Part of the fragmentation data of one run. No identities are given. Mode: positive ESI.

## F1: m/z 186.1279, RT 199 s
83.0827 4 / 89.0375 5 / 127.0890 12 / 130.0406 7 / 145.1054 5 / 163.1120 100 / 172.0072 6 / 181.1265 13 / 184.0208 6 / 186.1266 12

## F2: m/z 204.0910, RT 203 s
144.9931 52 / 165.0683 28 / 180.9947 17 / 181.1288 19 / 187.9800 24 / 189.0664 25 / 198.0045 25 / 198.9880 17 / 200.0130 25 / 204.0897 100

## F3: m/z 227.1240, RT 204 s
111.0745 5 / 146.9543 7 / 170.9568 6 / 181.9476 8 / 184.9700 6 / 201.9815 5 / 204.9695 6 / 206.0775 13 / 212.9796 7 / 227.1228 100

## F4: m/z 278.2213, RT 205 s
91.0491 19 / 105.0662 16 / 117.0656 16 / 155.0821 11 / 191.0838 36 / 192.0890 10 / 205.0989 14 / 218.1077 19 / 233.1308 100 / 234.1340 27

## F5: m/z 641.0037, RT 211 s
332.8734 73 / 365.1360 49 / 394.9675 69 / 484.4985 47 / 563.5284 47 / 567.5781 46 / 569.5143 49 / 582.8018 63 / 602.0168 73 / 640.9990 100

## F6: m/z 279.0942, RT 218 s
105.0588 57 / 117.0625 80 / 141.0664 54 / 218.1098 100 / 231.9250 54 / 233.1350 98 / 243.9172 57 / 247.9262 65 / 248.9239 72 / 277.1329 74

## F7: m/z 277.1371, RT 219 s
129.0743 26 / 173.0494 24 / 195.9103 26 / 211.9805 29 / 218.1060 23 / 232.9825 29 / 233.0148 34 / 233.1288 100 / 272.9957 31 / 277.1411 77

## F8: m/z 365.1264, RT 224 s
134.9918 44 / 212.9195 69 / 248.9867 56 / 268.0906 42 / 275.0452 40 / 281.9249 56 / 287.1044 40 / 307.1404 40 / 322.1058 100 / 340.8930 56

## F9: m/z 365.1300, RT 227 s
238.1116 70 / 257.0306 72 / 286.9193 57 / 295.8756 90 / 301.9468 82 / 316.8989 70 / 317.1643 65 / 319.0244 85 / 349.3111 72 / 352.0953 100

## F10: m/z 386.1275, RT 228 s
203.1005 6 / 215.0986 8 / 229.1039 17 / 230.1143 9 / 231.1240 8 / 242.9583 5 / 317.3732 6 / 330.0211 9 / 344.2111 6 / 386.1276 100

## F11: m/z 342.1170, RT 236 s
184.1110 11 / 268.0958 71 / 269.1003 9 / 276.0888 9 / 314.0823 13 / 319.0979 9 / 327.0829 7 / 328.0998 22 / 333.1118 24 / 342.1174 100

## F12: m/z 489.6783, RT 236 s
268.0961 11 / 314.0855 4 / 319.0975 4 / 328.1017 12 / 333.1131 27 / 334.1140 3 / 342.1173 68 / 343.1200 7 / 388.1080 2 / 489.6787 100

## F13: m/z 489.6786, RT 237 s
268.0968 14 / 314.0874 3 / 319.0978 5 / 328.1017 17 / 333.1128 30 / 342.1178 89 / 343.1204 7 / 489.6783 100

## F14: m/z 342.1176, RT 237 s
212.1010 7 / 268.0977 36 / 269.0988 8 / 270.0938 5 / 311.8538 5 / 328.1006 16 / 333.1139 37 / 333.3496 8 / 334.1000 9 / 342.1165 100

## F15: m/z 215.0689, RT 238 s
168.1449 6 / 184.1096 29 / 186.0506 6 / 195.0602 13 / 203.7719 7 / 203.7990 7 / 204.0622 15 / 206.0616 18 / 212.0990 6 / 215.0687 100

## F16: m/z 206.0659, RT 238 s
84.9878 83 / 139.0925 69 / 184.1151 100

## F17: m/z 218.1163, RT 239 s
105.0280 5 / 182.0333 4 / 190.0464 10 / 192.0446 4 / 195.0390 4 / 204.0630 21 / 205.0643 6 / 213.0681 5 / 215.0668 16 / 218.1165 100

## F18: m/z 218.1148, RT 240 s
135.0806 6 / 178.9979 5 / 185.0780 8 / 186.0365 10 / 190.0863 13 / 190.1233 10 / 204.0605 19 / 206.0664 9 / 215.0705 47 / 218.1142 100

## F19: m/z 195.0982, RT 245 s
95.0442 9 / 123.0637 7 / 135.0352 8 / 151.0971 6 / 154.9681 6 / 161.1335 9 / 167.0681 100 / 170.9316 6 / 173.0125 7 / 195.0991 33

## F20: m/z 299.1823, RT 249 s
153.0862 8 / 163.9891 11 / 180.0881 8 / 221.1476 7 / 228.1157 11 / 238.9196 11 / 245.0606 10 / 248.9454 8 / 273.0946 8 / 299.1817 100

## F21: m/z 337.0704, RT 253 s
125.0184 48 / 209.1130 61 / 229.1134 91 / 275.9040 97 / 277.1065 100 / 312.0237 48 / 325.9294 91 / 335.2621 67

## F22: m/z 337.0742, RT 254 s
82.9440 97 / 165.9653 100 / 181.0150 73 / 196.0318 94 / 210.1142 82 / 260.8211 85 / 277.1374 94 / 283.8827 88 / 325.8970 79 / 335.2240 76

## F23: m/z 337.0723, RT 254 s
201.0341 60 / 248.0518 83 / 250.9126 60 / 263.1705 63 / 271.1383 71 / 272.0077 60 / 294.8664 69 / 306.1318 74 / 313.0226 86 / 317.0237 100

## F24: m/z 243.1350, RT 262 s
115.9627 3 / 187.0950 3 / 198.1002 3 / 243.1336 100

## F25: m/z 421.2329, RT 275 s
140.0672 8 / 163.0045 7 / 221.0456 10 / 308.0577 7 / 318.8166 9 / 321.1451 12 / 322.1457 10 / 351.2098 6 / 360.7049 6 / 421.2361 100

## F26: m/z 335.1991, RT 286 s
149.0534 56 / 150.0645 100 / 219.0602 64 / 251.8817 50 / 282.1802 56 / 286.8694 50 / 312.9327 44 / 313.2213 44 / 315.0859 64 / 333.3087 58

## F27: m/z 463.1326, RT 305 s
223.0645 100 / 224.0598 11 / 225.0364 18 / 281.0472 12 / 297.0874 29 / 298.0858 12 / 299.0631 29 / 300.0580 13 / 355.0668 16 / 371.1042 14

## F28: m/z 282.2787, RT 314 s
83.0772 12 / 97.0534 11 / 97.1001 11 / 114.0897 11 / 121.0982 18 / 125.0920 8 / 191.1812 10 / 226.2069 9 / 265.2552 8 / 282.2822 100

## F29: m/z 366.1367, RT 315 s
158.9613 61 / 299.8897 100 / 321.1240 68 / 364.2445 96

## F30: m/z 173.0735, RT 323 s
85.0976 10 / 130.0832 9 / 134.9694 6 / 173.0755 100

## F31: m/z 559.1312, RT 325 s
224.0602 1 / 225.0584 2 / 226.0427 1 / 350.8075 1 / 356.0694 1 / 357.0660 2 / 371.1096 2 / 372.0958 1 / 373.0882 3 / 559.1318 100

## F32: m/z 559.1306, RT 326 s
123.0411 1 / 223.0597 2 / 224.0593 2 / 225.0359 1 / 285.9981 1 / 301.0560 1 / 357.0659 2 / 359.0717 1 / 373.0958 5 / 559.1313 100

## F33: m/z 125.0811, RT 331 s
83.0600 15 / 116.9687 26 / 125.0797 100

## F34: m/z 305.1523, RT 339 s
111.0271 6 / 202.8985 7 / 224.1440 11 / 254.9164 8 / 264.8913 5 / 268.2602 5 / 280.9009 7 / 282.8913 11 / 283.0233 5 / 305.1564 100

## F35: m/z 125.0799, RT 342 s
84.0496 23 / 116.9636 26 / 125.0827 100

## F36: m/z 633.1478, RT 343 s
223.0644 7 / 268.9896 8 / 317.0643 6 / 358.0645 5 / 371.1045 8 / 373.0952 18 / 374.0968 8 / 387.0617 5 / 448.1322 6 / 633.1521 100

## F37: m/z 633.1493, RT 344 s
223.0611 4 / 355.0698 5 / 356.0709 3 / 357.0660 5 / 371.0952 4 / 372.1006 8 / 373.1019 8 / 374.0976 6 / 447.1169 5 / 633.1512 100

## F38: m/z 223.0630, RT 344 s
128.0538 17 / 143.9720 13 / 155.9687 15 / 177.9522 14 / 182.9523 17 / 194.1630 13 / 200.9721 35 / 201.9713 27 / 207.0284 54 / 223.0623 100

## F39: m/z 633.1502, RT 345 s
299.0766 4 / 358.0701 5 / 360.0283 4 / 371.0949 7 / 372.0959 9 / 373.0968 12 / 374.1028 5 / 375.1042 4 / 447.1138 5 / 633.1500 100

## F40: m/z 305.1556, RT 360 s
143.9475 7 / 157.0409 7 / 256.8793 7 / 262.8865 11 / 265.0201 7 / 280.8956 10 / 282.8911 10 / 283.1222 6 / 298.9146 11 / 305.1574 100

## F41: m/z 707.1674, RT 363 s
223.0574 5 / 224.0573 6 / 299.0607 5 / 357.0719 5 / 371.1028 6 / 372.0999 10 / 373.1029 14 / 431.0870 6 / 445.1223 4 / 707.1682 100

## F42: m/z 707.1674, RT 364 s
223.0632 5 / 297.0837 4 / 299.0566 7 / 355.0759 6 / 356.0699 4 / 357.0652 13 / 371.0996 5 / 373.0927 9 / 374.1019 4 / 707.1689 100

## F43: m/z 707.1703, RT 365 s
299.0680 7 / 357.0678 7 / 358.0690 7 / 365.1455 6 / 371.0995 10 / 372.0912 8 / 373.0994 11 / 446.1357 7 / 447.1257 6 / 707.1672 100

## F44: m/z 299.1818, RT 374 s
111.1140 10 / 168.9810 8 / 179.1406 8 / 219.9839 6 / 237.1819 8 / 253.1741 10 / 256.9113 7 / 269.2205 6 / 283.2552 7 / 299.1805 100

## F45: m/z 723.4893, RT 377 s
495.2677 15 / 551.3264 46 / 552.3268 20 / 607.3917 45 / 608.4001 21 / 663.4490 100 / 664.4559 51 / 665.4528 19 / 685.4456 45 / 686.4331 21

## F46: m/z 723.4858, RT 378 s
495.2647 23 / 551.3256 30 / 552.3350 15 / 607.3945 56 / 608.3972 20 / 663.4549 100 / 664.4586 58 / 665.4547 17 / 685.4345 28 / 686.4416 20

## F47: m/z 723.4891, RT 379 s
495.2649 14 / 551.3281 24 / 552.3257 8 / 607.3902 39 / 608.3945 18 / 663.4531 100 / 664.4581 39 / 665.4620 10 / 685.4366 38 / 686.4352 14

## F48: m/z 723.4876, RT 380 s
495.2637 23 / 551.3287 31 / 552.3318 10 / 607.3918 43 / 608.3981 17 / 663.4543 100 / 664.4580 52 / 665.4645 11 / 685.4363 42 / 686.4392 11

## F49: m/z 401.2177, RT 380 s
352.6821 100 / 353.1812 29 / 353.6790 22 / 354.1767 41 / 361.1940 14 / 368.0015 33 / 378.0030 39 / 387.0058 21 / 390.2251 13 / 399.3081 27

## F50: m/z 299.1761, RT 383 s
151.0935 53 / 167.0536 51 / 177.1128 51 / 183.0921 86 / 239.1447 44 / 241.2259 77 / 243.8900 42 / 251.8957 40 / 253.1794 100 / 281.1149 53

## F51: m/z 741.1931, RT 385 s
239.0952 30 / 299.0612 100 / 300.0596 30 / 355.0717 26 / 359.0273 25 / 415.0349 19 / 429.0887 47 / 503.1094 56 / 504.1107 34 / 505.1015 22

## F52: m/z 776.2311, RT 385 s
223.0618 43 / 299.0593 36 / 355.0691 89 / 356.0684 25 / 371.1009 100 / 372.1033 53 / 373.1005 30 / 429.0907 30 / 446.1201 30 / 503.1078 26

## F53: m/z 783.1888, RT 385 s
166.1326 10 / 300.0733 8 / 357.0671 9 / 372.1024 7 / 373.1157 8 / 447.1122 6 / 448.1263 6 / 663.4583 12 / 781.1920 100 / 783.1884 59

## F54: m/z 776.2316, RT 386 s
223.0632 22 / 299.0676 25 / 355.0700 49 / 356.0703 31 / 357.0725 23 / 371.0999 100 / 372.1028 28 / 373.0989 21 / 429.0891 24 / 445.1212 38

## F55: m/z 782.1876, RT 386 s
239.0961 27 / 299.0613 27 / 355.0722 25 / 357.0685 48 / 371.1034 36 / 373.0933 50 / 374.0922 36 / 431.0772 33 / 447.1207 24 / 782.1812 100

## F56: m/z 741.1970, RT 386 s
239.0934 48 / 299.0600 100 / 300.0635 45 / 355.0723 29 / 357.0658 19 / 359.0273 32 / 415.0341 29 / 429.0885 50 / 503.1069 74 / 504.1076 44

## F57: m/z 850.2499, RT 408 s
285.0093 19 / 299.0601 42 / 355.0659 100 / 356.0733 37 / 357.0670 15 / 371.1010 58 / 372.1005 54 / 429.0877 32 / 445.1194 33 / 578.1312 17

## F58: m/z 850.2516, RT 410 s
299.0653 21 / 300.0643 25 / 355.0679 58 / 356.0717 55 / 357.0696 28 / 371.1037 100 / 372.1001 27 / 373.1045 22 / 429.0854 21 / 445.1201 61

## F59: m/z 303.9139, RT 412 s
127.0726 17 / 174.9500 21 / 234.8822 18 / 252.9053 44 / 259.8809 18 / 260.0772 20 / 261.8784 19 / 279.8942 19 / 280.9023 100 / 298.9137 26

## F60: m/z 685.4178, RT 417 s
165.0629 15 / 199.0585 11 / 227.1223 10 / 513.2535 19 / 514.2615 13 / 569.3179 31 / 625.3824 100 / 625.4417 10 / 626.3762 19 / 631.9162 10

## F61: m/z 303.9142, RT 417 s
85.0879 16 / 211.8920 20 / 234.8969 18 / 247.0004 14 / 252.8953 23 / 260.8999 16 / 261.8966 16 / 280.8986 100 / 282.8940 19 / 298.9116 36

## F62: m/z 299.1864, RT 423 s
131.9758 65 / 206.9920 56 / 234.9767 44 / 240.1551 50 / 254.1863 71 / 269.0950 48 / 280.0939 48 / 281.1709 58 / 283.1715 100 / 297.2662 60

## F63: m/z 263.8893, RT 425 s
151.0897 9 / 209.8758 9 / 220.0713 10 / 233.8968 8 / 235.8893 16 / 238.9012 8 / 244.8703 10 / 262.1349 100 / 262.1832 13 / 263.8869 10

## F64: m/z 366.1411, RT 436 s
118.9597 21 / 147.9933 29 / 149.1283 27 / 154.9247 24 / 209.1080 20 / 212.9495 29 / 215.1192 21 / 281.9083 22 / 331.9915 31 / 366.1387 100

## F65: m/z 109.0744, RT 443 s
88.0008 16 / 106.0112 8 / 109.0728 100

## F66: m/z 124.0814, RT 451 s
83.0554 4 / 90.9414 4 / 99.9450 4 / 101.9490 3 / 102.9497 3 / 113.9609 4 / 114.9632 3 / 115.9593 17 / 116.9668 12 / 124.0834 100

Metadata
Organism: Homo sapiens
MS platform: maXis
Run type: standard
Project: DrugMetabolism
Accession: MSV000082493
